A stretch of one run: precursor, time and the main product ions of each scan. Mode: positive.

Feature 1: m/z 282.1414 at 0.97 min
<mass_to_charge>86.0966 98.9763 110.0716 120.0671 136.0619 137.0663 156.0772 158.9988 162.0412 163.0462 239.1511 282.1420</mass_to_charge>
<I>68 26 87 39 471 65 56 35 334 33 27 999</I>

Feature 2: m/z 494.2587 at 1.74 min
<mass_to_charge>262.1529 393.2110 450.2325 451.2354 494.2586</mass_to_charge>
<I>43 87 999 284 685</I>

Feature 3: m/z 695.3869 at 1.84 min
<mass_to_charge>109.0296 162.0548 190.0526 208.0636 338.2089 381.2177 388.1990 444.2659 485.2469 498.3054 499.3087 582.3164 635.3630 636.3802 695.3851</mass_to_charge>
<I>15 59 21 15 7 13 19 7 28 159 59 6 31 15 999</I>

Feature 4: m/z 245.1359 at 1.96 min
<mass_to_charge>86.0965 87.0998 132.1017 245.1358</mass_to_charge>
<I>182 12 9 999</I>

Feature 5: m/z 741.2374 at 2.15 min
<mass_to_charge>81.0345 106.0288 109.0296 124.0394 127.0403 162.0550 163.0605 190.0499 193.0886 208.0634 250.0723 268.0815 429.1286 475.1435 601.1663 602.1838 619.1760 620.1900</mass_to_charge>
<I>120 168 132 404 159 999 140 290 111 157 65 533 266 97 392 132 272 108</I>

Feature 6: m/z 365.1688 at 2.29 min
<mass_to_charge>85.0296 86.0977 97.0276 104.0544 122.0594 127.0401 147.0480 164.0768 173.1315 178.0506 192.0664 201.0405 202.0438 209.0698 266.1046 283.1078 284.1121 365.1685</mass_to_charge>
<I>13 24 12 13 11 12 15 26 44 15 26 157 13 10 32 102 15 999</I>

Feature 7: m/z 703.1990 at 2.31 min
<mass_to_charge>109.0285 127.0390 162.0551 163.0585 190.0499 191.0535 208.0606 270.0758 316.0815 334.0917</mass_to_charge>
<I>87 47 999 106 366 42 216 64 76 55</I>

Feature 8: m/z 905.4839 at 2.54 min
<mass_to_charge>145.0282 147.0440 177.0546 203.1181 204.1019 205.1051 221.1288 234.1124 274.1907 275.1794 292.2013 293.2049 305.1851 322.2119 438.2384 439.2418 468.2492 469.2519</mass_to_charge>
<I>72 568 387 83 822 94 118 340 138 194 810 166 106 304 999 356 994 288</I>

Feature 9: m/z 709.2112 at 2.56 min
<mass_to_charge>109.0284 117.0910 127.0389 162.0549 163.0603 177.0545 178.0524 190.0497 191.0558 208.0604 209.0638 334.0919 352.1027</mass_to_charge>
<I>124 40 82 999 117 54 64 437 58 418 52 104 59</I>

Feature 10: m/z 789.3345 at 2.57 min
<mass_to_charge>119.0491 147.0440 148.0473 162.0549 190.0497 203.1178 204.1019 205.1053 274.1908 275.1727 292.2013 438.2384 643.2969 789.3341</mass_to_charge>
<I>71 999 101 301 93 60 396 57 63 42 119 83 40 240</I>

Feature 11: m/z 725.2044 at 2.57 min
<mass_to_charge>109.0284 127.0389 162.0549 163.0585 190.0498 191.0533 194.0447 208.0604 209.0638 316.0809 334.0917 352.1029</mass_to_charge>
<I>80 54 999 97 406 45 87 386 42 43 81 58</I>

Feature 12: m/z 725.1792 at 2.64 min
<mass_to_charge>109.0284 127.0390 145.0304 146.0621 147.0441 162.0549 163.0606 167.0729 177.0547 190.0527 191.0561 194.0472 204.1052 207.0680 208.0603 316.0850 334.0974 725.1816</mass_to_charge>
<I>151 121 73 67 166 999 123 79 250 328 59 73 91 102 334 55 85 380</I>

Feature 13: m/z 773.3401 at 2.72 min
<mass_to_charge>119.0492 146.0600 147.0441 148.0475 162.0549 174.0550 203.1178 204.1020 205.1052 274.1913 275.1736 292.2017 438.2394 627.3026 773.3399</mass_to_charge>
<I>70 234 999 101 77 91 73 434 70 66 44 122 79 64 258</I>

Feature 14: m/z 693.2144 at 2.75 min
<mass_to_charge>109.0283 127.0390 146.0600 147.0633 162.0548 174.0549 175.0582 178.0496 190.0498 192.0654 193.0689 208.0600 300.0859 318.0970 336.1070 338.2045</mass_to_charge>
<I>126 103 999 108 117 514 56 120 46 482 62 62 49 106 75 65</I>

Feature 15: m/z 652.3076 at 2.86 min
<mass_to_charge>109.0284 127.0388 146.0599 162.0549 177.0548 190.0500 263.1115 362.1798 363.1836 397.1830 551.2582 590.2696 591.2709 608.2802 609.2829 610.2845 652.3062</mass_to_charge>
<I>61 61 50 141 75 48 103 211 49 42 76 81 41 999 398 59 909</I>

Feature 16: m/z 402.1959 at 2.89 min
<mass_to_charge>86.0964 110.0723 145.0299 147.0458 167.0717 170.0923 177.0543 315.1671 316.1705 345.6888 354.1834 372.1893 373.1931 402.1998</mass_to_charge>
<I>31 12 12 14 12 26 19 118 26 10 9 174 41 999</I>

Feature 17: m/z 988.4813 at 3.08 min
<mass_to_charge>81.0342 107.0497 109.0287 127.0389 145.0303 146.0602 147.0459 162.0549 163.0606 174.0551 175.0414 177.0545 190.0498 192.0682 207.0653 208.0639 316.0861 988.4717</mass_to_charge>
<I>49 41 148 120 80 292 83 999 71 139 85 220 337 72 173 184 55 201</I>

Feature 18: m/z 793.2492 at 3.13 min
<mass_to_charge>81.0343 109.0285 127.0392 146.0601 147.0443 162.0549 163.0605 174.0553 175.0418 177.0547 181.0520 187.0619 190.0499 192.0679 207.0654 208.0643 323.0912 793.2499</mass_to_charge>
<I>89 433 165 530 152 999 110 220 86 360 81 66 391 111 291 145 205 354</I>

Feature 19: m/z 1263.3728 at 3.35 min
<mass_to_charge>81.0343 109.0284 127.0389 146.0599 147.0458 162.0549 163.0586 174.0574 175.0411 177.0549 190.0497 191.0561 192.0653 207.0651 208.0639 270.0798 316.0827 477.1992</mass_to_charge>
<I>62 129 91 504 55 999 104 224 98 101 392 49 102 257 165 51 84 108</I>

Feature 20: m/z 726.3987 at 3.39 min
<mass_to_charge>109.0292 119.0505 146.0620 147.0441 148.0491 162.0551 174.0570 177.0549 190.0515 203.1202 204.1019 207.0681 292.2045 438.2422 580.3685 726.3989</mass_to_charge>
<I>89 89 143 999 101 233 41 169 43 41 354 161 76 45 87 309</I>

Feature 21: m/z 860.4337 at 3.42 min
<mass_to_charge>145.0283 147.0439 162.0549 177.0546 178.0579 203.1177 204.1019 213.1273 214.1305 274.1907 275.1733 292.2013 322.2120 468.2490 469.2518 842.4220 843.4258 844.4320</mass_to_charge>
<I>262 253 109 971 104 115 767 999 147 109 112 334 114 411 135 387 257 91</I>

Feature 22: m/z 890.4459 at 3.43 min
<mass_to_charge>145.0283 146.0601 162.0549 177.0546 178.0580 213.1273 214.1309 233.1281 234.1123 235.1155 304.2013 305.1903 322.2119 498.2594 499.2630 872.4325 873.4323 874.4434</mass_to_charge>
<I>276 94 121 999 76 690 106 62 523 76 131 82 294 305 83 221 145 75</I>

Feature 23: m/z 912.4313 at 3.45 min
<mass_to_charge>109.0284 119.0498 127.0404 146.0600 147.0442 147.0651 162.0550 174.0550 175.0415 177.0544 190.0497 192.0677 207.0652 208.0642 316.0877 520.2418 521.2469 912.4251</mass_to_charge>
<I>196 99 161 645 180 102 999 298 130 322 354 128 357 118 104 370 65 371</I>

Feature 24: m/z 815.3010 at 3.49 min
<mass_to_charge>85.0293 109.0296 127.0394 145.0292 146.0602 147.0457 148.0623 162.0569 163.0603 174.0576 175.0410 177.0568 190.0522 207.0649 208.0653 477.1993 478.2000 815.2990</mass_to_charge>
<I>51 146 100 46 281 187 47 525 54 144 149 193 193 316 40 999 272 954</I>

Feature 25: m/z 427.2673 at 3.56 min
<mass_to_charge>78.9722 81.0711 86.0970 116.0713 133.0654 177.0594 232.9320 255.1142 354.0003 427.2668</mass_to_charge>
<I>7 8 11 10 8 8 9 18 7 999</I>

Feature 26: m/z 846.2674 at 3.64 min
<mass_to_charge>109.0297 127.0391 130.0652 146.0603 147.0452 162.0550 163.0607 172.0756 174.0575 177.0572 190.0499 205.0507 207.0683 208.0636</mass_to_charge>
<I>99 115 399 130 62 999 112 149 73 136 323 79 95 236</I>

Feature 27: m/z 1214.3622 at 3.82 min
<mass_to_charge>81.0344 109.0296 127.0407 145.0286 146.0623 162.0551 163.0601 174.0579 175.0417 177.0545 178.0597 190.0498 207.0651 208.0642</mass_to_charge>
<I>86 187 105 166 187 999 88 89 114 610 67 409 218 184</I>

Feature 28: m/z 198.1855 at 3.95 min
<mass_to_charge>83.0864 88.9684 100.0757 106.9932 107.9515 123.0455 125.0027 125.9624 128.9507 135.9454 140.0707 146.9614 153.9559 158.0051 158.1562 158.9614 176.9745 198.1852</mass_to_charge>
<I>30 47 116 24 24 26 62 32 265 81 164 198 65 24 162 84 33 999</I>

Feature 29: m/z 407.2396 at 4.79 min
<mass_to_charge>80.9485 86.0973 90.9772 109.1016 123.1184 148.0624 220.9368 261.0527 349.1503 372.2505 407.2401</mass_to_charge>
<I>60 35 61 33 39 36 37 30 63 34 999</I>

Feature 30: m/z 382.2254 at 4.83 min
<mass_to_charge>84.9598 119.0856 120.0662 275.1674 276.1740 291.1652 293.1479 293.1781 294.1816 306.2097 311.1947 334.2108 336.2235 371.2166 382.2261</mass_to_charge>
<I>274 395 44 471 59 55 66 999 221 300 150 179 60 56 951</I>

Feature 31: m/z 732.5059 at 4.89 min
<mass_to_charge>282.2787 300.2889 301.2928 318.2999 319.3033 437.1933</mass_to_charge>
<I>145 184 46 999 229 256</I>

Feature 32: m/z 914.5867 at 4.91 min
<mass_to_charge>282.2834 300.2906 318.2998 319.3090</mass_to_charge>
<I>177 204 999 208</I>

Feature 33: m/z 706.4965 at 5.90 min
<mass_to_charge>327.0776 383.1407 384.1441 439.2032 440.2065 495.2658 496.2690 551.3283 552.3316 607.3911 608.3943 663.4537 664.4569</mass_to_charge>
<I>124 319 65 574 132 999 277 449 145 418 149 277 104</I>

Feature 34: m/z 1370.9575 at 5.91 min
<mass_to_charge>327.0769 383.1408 439.2033 440.2065 495.2659 496.2692 551.3287 552.3327 607.3912 608.3942 663.4539 664.4578 665.4603 708.5125</mass_to_charge>
<I>50 174 411 120 838 245 478 165 573 230 999 465 58 92</I>

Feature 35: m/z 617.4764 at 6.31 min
<mass_to_charge>195.0992 235.1305 236.1340 335.2191 336.2224 617.4760</mass_to_charge>
<I>372 295 44 999 219 657</I>

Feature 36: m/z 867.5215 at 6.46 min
<mass_to_charge>81.0708 89.0604 102.0683 519.3029 520.3046 521.3177 731.4725 799.5333 800.5375 801.5443</mass_to_charge>
<I>47 43 43 166 98 167 55 999 583 93</I>

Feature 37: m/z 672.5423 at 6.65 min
<mass_to_charge>195.0679 213.0758 214.0788 231.0900 343.2153 429.3405</mass_to_charge>
<I>83 999 143 101 72 114</I>

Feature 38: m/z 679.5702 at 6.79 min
<mass_to_charge>163.1137 190.1241 192.1381 218.1207 236.1321 264.1225 265.1304 282.1332 283.1418 383.1472 439.2129 447.3541 495.2654 496.2765 551.3398 607.3911 613.4822 663.4650</mass_to_charge>
<I>113 144 302 120 119 889 142 999 108 135 159 130 296 109 175 202 454 111</I>

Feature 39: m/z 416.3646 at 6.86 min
<mass_to_charge>119.0861 150.0696 151.0755 152.0817 191.1069 416.3648</mass_to_charge>
<I>53 371 951 131 334 999</I>

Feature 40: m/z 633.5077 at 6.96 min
<mass_to_charge>90.9777 158.9665 226.9518 249.1457 250.1529 277.2205 309.2455 349.2351 350.2388 633.5071</mass_to_charge>
<I>43 53 93 228 48 97 41 804 171 999</I>

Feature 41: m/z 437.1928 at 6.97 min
<mass_to_charge>89.0557 89.0607 133.0783 133.0875 184.8903 239.1524 303.1223 342.7416 397.3515 437.1931</mass_to_charge>
<I>19 85 17 101 19 28 23 19 20 999</I>

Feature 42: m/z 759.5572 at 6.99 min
<mass_to_charge>86.0966 124.9999 184.0733 185.0768 193.1198 209.1147 349.2354 432.2996 433.3029 759.5559</mass_to_charge>
<I>105 58 999 98 87 146 66 279 85 217</I>

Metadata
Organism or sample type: Zea mays with Bacillus subtilis
Mass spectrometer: Q-Exactive
Preparation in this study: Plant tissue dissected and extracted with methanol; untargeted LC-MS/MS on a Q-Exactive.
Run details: material: corn plant tissue; extract: methanol; treatment: Bacillus subtilis inoculation
Project: Corn-Bacillus Interaction V
Keywords: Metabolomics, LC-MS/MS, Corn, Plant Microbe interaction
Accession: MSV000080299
